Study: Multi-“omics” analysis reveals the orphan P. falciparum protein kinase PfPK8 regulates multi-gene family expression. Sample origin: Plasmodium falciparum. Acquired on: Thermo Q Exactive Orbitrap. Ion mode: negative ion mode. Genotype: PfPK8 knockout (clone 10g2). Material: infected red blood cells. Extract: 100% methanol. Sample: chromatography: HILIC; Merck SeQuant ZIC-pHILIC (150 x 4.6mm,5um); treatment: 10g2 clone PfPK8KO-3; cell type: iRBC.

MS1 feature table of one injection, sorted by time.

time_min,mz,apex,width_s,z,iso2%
3.68,459.289,4.6e5,12,2,-
3.68,87.394,3.1e5,6,-,-
3.68,475.264,2.0e5,17,-,-
3.68,85.724,1.8e5,8,-,-
3.68,450.258,1.8e5,16,-,-
3.68,89.836,1.7e5,4,-,-
3.68,87.505,9.3e4,5,-,-
3.68,92.950,7.1e4,9,-,-
3.70,731.487,3.3e5,12,-,-
3.70,446.281,2.7e5,9,-,-
3.70,820.520,2.0e5,11,-,-
3.70,95.729,7.7e4,10,-,-
3.71,800.550,4.3e5,17,1,-
3.71,90.172,2.4e5,5,-,-
3.71,92.728,2.4e5,10,-,-
3.71,724.492,2.2e5,8,-,-
3.71,1008.735,1.9e5,11,-,-
3.71,1039.794,7.4e4,9,-,-
3.71,86.946,6.7e4,5,-,-
3.71,715.453,6.2e4,7,-,-
3.73,732.488,3.0e5,13,-,-
3.73,86.174,2.8e5,17,-,-
3.73,91.022,1.7e5,7,-,-
3.73,95.954,9.0e4,7,-,-
3.74,780.482,5.0e5,12,1,-
3.74,747.661,3.0e5,6,-,-
3.74,112.994,2.7e5,13,-,-
3.74,981.716,2.5e5,8,-,-
3.74,847.533,2.4e5,4,-,-
3.74,89.837,2.2e5,7,-,-
3.74,226.164,2.1e5,7,-,-
3.74,881.516,2.1e5,8,-,-
3.74,87.506,2.0e5,7,-,-
3.74,415.753,1.7e5,5,-,-
3.74,87.281,8.5e4,7,-,-
3.76,909.551,3.9e5,13,1,-
3.76,87.170,3.5e5,8,-,-
3.76,695.466,2.8e5,5,1,-
3.76,717.472,2.7e5,15,-,-
3.76,461.249,2.4e5,6,1,-
3.76,92.839,2.3e5,7,-,-
3.76,90.058,1.7e5,19,-,-
3.76,826.560,1.1e5,13,-,-
3.76,87.729,9.2e4,9,-,-
3.76,93.063,7.9e4,6,-,-
3.77,87.394,5.2e5,9,-,-
3.77,985.747,4.9e5,11,1,-
3.77,983.733,4.7e5,13,1,-
3.77,1009.748,4.6e5,10,1,-
3.77,697.481,3.6e5,9,1,-
3.77,426.968,3.4e5,9,-,-
3.77,90.173,3.1e5,5,-,-
3.77,645.451,2.9e5,16,-,-
3.77,1007.733,2.8e5,12,-,-
3.77,92.952,2.5e5,8,-,-
3.77,855.504,2.4e5,6,1,-
3.77,669.450,2.3e5,11,-,-
3.77,183.012,2.3e5,8,-,-
3.77,1037.778,2.2e5,7,-,-
3.77,86.946,1.3e5,6,-,-
3.77,89.948,1.0e5,8,-,-
3.79,390.745,5.0e5,16,2,-
3.79,671.467,4.2e5,14,1,-
3.79,309.174,3.6e5,7,-,-
3.79,87.618,3.5e5,11,-,-
3.79,386.761,2.9e5,4,-,-
3.79,723.495,2.7e5,11,-,-
3.79,402.745,2.5e5,11,-,-
3.79,87.282,2.1e5,4,-,-
3.79,99.045,9.8e4,14,-,-
3.80,87.506,2.1e5,8,-,-
3.80,95.954,1.5e5,6,-,-
3.82,699.496,4.3e5,15,-,-
3.82,912.570,4.2e5,17,-,-
3.82,378.745,3.2e5,13,-,-
3.82,266.151,3.0e5,10,-,-
3.82,377.738,1.2e5,6,-,-
3.84,95.730,1.8e5,12,-,-
3.84,92.839,1.8e5,8,-,-
3.84,95.506,9.0e4,9,-,-
3.85,839.562,4.2e5,15,-,-
3.85,331.265,3.3e5,9,-,-
3.85,90.172,2.0e5,6,-,-
3.87,849.549,4.3e5,13,-,-
3.87,505.052,3.3e5,15,-,-
3.87,327.234,2.9e5,10,-,-
3.87,379.247,2.6e5,12,-,-
3.87,295.138,1.1e5,6,-,-
3.87,250.145,1.1e5,17,-,-
3.88,701.513,3.0e5,9,-,-
3.88,87.170,1.4e5,5,-,-
3.90,315.076,4.4e5,21,-,-
3.90,674.486,4.0e5,18,-,-
3.90,316.058,3.7e5,27,-,-
3.90,304.236,3.4e5,15,-,-
3.90,355.248,2.7e5,6,-,-
3.90,143.035,8.6e4,11,-,-
3.91,295.264,4.3e5,9,-,-
3.91,307.264,2.9e5,12,-,-
3.91,89.043,2.8e5,6,-,-
3.91,507.272,2.3e5,7,-,-
3.91,95.954,1.3e5,7,-,-
3.91,96.066,7.9e4,13,-,-
3.93,309.280,4.3e5,12,-,-
3.93,357.014,2.8e5,10,-,-
3.93,464.096,2.3e5,5,-,-
3.93,85.950,1.5e5,5,-,-
3.94,497.290,2.7e5,8,-,-
3.94,325.238,2.2e5,6,-,-
3.94,698.480,1.2e5,20,-,-
3.94,225.008,1.0e5,20,-,-
3.94,95.730,9.3e4,8,-,-
3.96,299.222,4.9e5,13,-,-
3.96,341.233,4.0e5,9,-,-
3.96,91.022,4.0e5,4,-,-
3.96,166.040,3.4e5,28,-,-
3.96,167.020,3.0e5,12,-,-
3.96,281.300,1.1e5,5,-,-
3.96,339.255,9.9e4,6,-,-
3.97,327.218,3.4e5,10,-,-
3.97,94.980,1.9e5,7,-,-
3.97,152.018,1.8e5,11,-,-
3.97,487.306,1.8e5,13,-,-
3.97,325.275,1.8e5,8,-,-
3.97,367.359,9.6e4,9,-,-
3.99,659.490,3.9e5,19,-,-
3.99,662.509,3.5e5,18,-,-
3.99,285.222,3.5e5,25,-,-
3.99,300.045,3.3e5,23,-,-
3.99,417.072,3.1e5,15,-,-
3.99,167.038,3.1e5,19,-,-
3.99,491.090,2.7e5,12,-,-
3.99,239.128,2.5e5,5,-,-
3.99,700.501,2.3e5,31,-,-
3.99,432.034,1.3e5,20,-,-
3.99,369.302,1.2e5,8,-,-
3.99,329.232,1.2e5,12,-,-
3.99,343.249,8.6e4,13,-,-
3.99,295.227,8.6e4,6,-,-
4.00,313.202,4.5e5,9,-,-
4.00,277.181,4.5e5,10,-,-
4.00,311.223,2.8e5,9,-,-
4.00,355.285,2.5e5,5,-,-
4.00,339.327,2.2e5,21,-,-
4.00,237.080,2.1e5,3,-,-
4.00,447.062,2.0e5,10,-,-
4.00,256.208,1.9e5,9,-,-
4.00,298.283,8.5e4,6,-,-
4.00,115.040,6.6e4,5,-,-
4.02,391.075,2.6e5,12,-,-
4.02,317.055,2.3e5,14,-,-
4.02,465.094,1.1e5,20,-,-
4.02,710.477,8.0e4,5,-,-
4.02,179.057,7.5e4,7,-,-
4.02,85.950,7.1e4,17,-,-
4.03,611.490,2.6e5,9,-,-
4.03,386.238,2.2e5,9,-,-
4.03,370.235,1.8e5,11,-,-
4.03,277.144,1.8e5,9,-,-
4.05,373.044,3.7e5,26,1,-
4.05,866.560,3.1e5,10,-,-
4.05,297.207,2.6e5,7,-,-
4.05,343.053,2.1e5,10,-,-
4.05,185.112,1.6e5,5,-,-
4.05,199.134,9.2e4,7,-,-
4.05,593.516,7.8e4,4,-,-
4.06,791.544,3.1e5,13,-,-
4.06,802.559,2.3e5,18,-,-
4.06,341.197,7.4e4,5,-,-
4.08,763.513,2.0e5,15,-,-
4.08,896.603,1.9e5,5,-,-
4.08,633.473,1.4e5,6,-,-
4.09,299.187,4.9e5,9,-,-
4.09,285.244,1.9e5,7,-,-
4.09,653.538,1.7e5,8,-,-
4.09,327.181,1.4e5,11,-,-
4.09,244.138,6.6e4,6,-,-
4.11,149.009,4.8e5,32,-,-
4.11,497.335,3.4e5,26,-,-
4.11,271.228,3.2e5,12,-,-
4.11,283.192,3.2e5,10,-,-
4.11,647.618,2.7e5,24,-,-
4.11,341.270,2.2e5,11,-,-
4.11,537.509,1.9e5,10,-,-
4.11,211.134,1.7e5,7,-,-
4.11,267.160,8.2e4,10,-,-
4.13,239.069,7.3e4,12,-,-
4.13,94.290,5.8e4,10,-,-
4.14,687.521,2.8e5,10,-,-
4.14,294.179,1.6e5,14,-,-
4.14,681.529,8.0e4,6,-,-
4.16,870.585,3.9e5,32,1,-
4.16,722.514,2.1e5,13,-,-
4.16,170.131,8.7e4,9,-,-
4.17,750.546,5.2e5,25,-,-
4.17,255.205,4.4e5,10,-,-
4.17,850.613,4.4e5,34,-,-
4.17,702.509,4.3e5,33,-,-
4.17,635.489,4.2e5,30,1,-
4.17,536.505,3.9e5,31,-,-
